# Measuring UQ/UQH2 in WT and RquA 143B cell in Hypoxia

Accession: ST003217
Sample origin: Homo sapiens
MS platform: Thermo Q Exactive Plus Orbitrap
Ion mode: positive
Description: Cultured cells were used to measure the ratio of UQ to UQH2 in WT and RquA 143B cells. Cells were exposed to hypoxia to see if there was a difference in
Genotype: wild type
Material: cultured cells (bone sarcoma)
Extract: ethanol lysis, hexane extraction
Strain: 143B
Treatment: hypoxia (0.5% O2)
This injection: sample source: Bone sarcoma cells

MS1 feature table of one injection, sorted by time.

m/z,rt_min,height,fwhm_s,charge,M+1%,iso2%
652.539,0.92,6.5e4,12,-,-,-
680.495,0.92,3.8e4,4,-,-,-
863.507,0.92,3.4e4,3,-,-,-
861.491,0.92,1.1e5,23,-,-,-
690.545,0.92,9.0e4,41,-,-,-
850.491,0.92,8.1e4,2,-,-,-
852.494,0.92,6.1e4,6,-,-,-
906.589,0.92,3.9e4,1,-,-,-
829.685,0.92,3.3e4,2,-,-,-
802.642,0.92,1.6e5,6,-,-,-
610.593,0.92,7.0e4,4,-,-,-
840.658,0.92,6.2e4,2,-,-,-
876.520,0.92,4.1e4,2,-,-,-
789.054,0.92,4.3e4,2,-,-,-
886.520,0.93,4.8e4,4,-,-,-
685.387,0.93,8.5e4,2,1,46,-
830.562,0.93,6.3e4,3,1,64,-
734.353,0.93,3.3e4,1,-,-,-
669.421,0.93,1.3e5,2,1,36,-
741.566,0.93,5.0e4,1,-,-,-
787.071,0.93,3.5e4,3,-,-,-
829.690,0.93,3.5e4,3,-,-,-
842.694,0.93,9.8e4,1,-,-,-
868.500,0.93,3.7e4,1,-,-,-
854.582,0.93,6.9e4,2,-,-,-
894.540,0.93,3.9e4,1,-,-,-
863.646,0.93,3.8e4,1,-,-,-
722.471,0.94,1.2e5,2,1,49,-
791.623,0.94,1.0e5,2,-,-,-
781.055,0.94,6.5e4,11,-,-,-
648.448,0.94,5.4e4,3,-,-,-
878.517,0.94,4.2e4,1,-,-,-
788.051,0.94,6.1e4,12,-,-,-
804.565,0.94,6.1e4,4,-,-,-
864.647,0.94,5.9e4,6,-,-,-
848.519,0.94,4.2e4,2,-,-,-
794.062,0.94,4.1e4,5,-,-,-
777.561,0.94,8.4e4,1,-,-,-
765.568,0.94,6.7e4,1,-,-,-
741.552,0.94,5.7e4,6,-,-,-
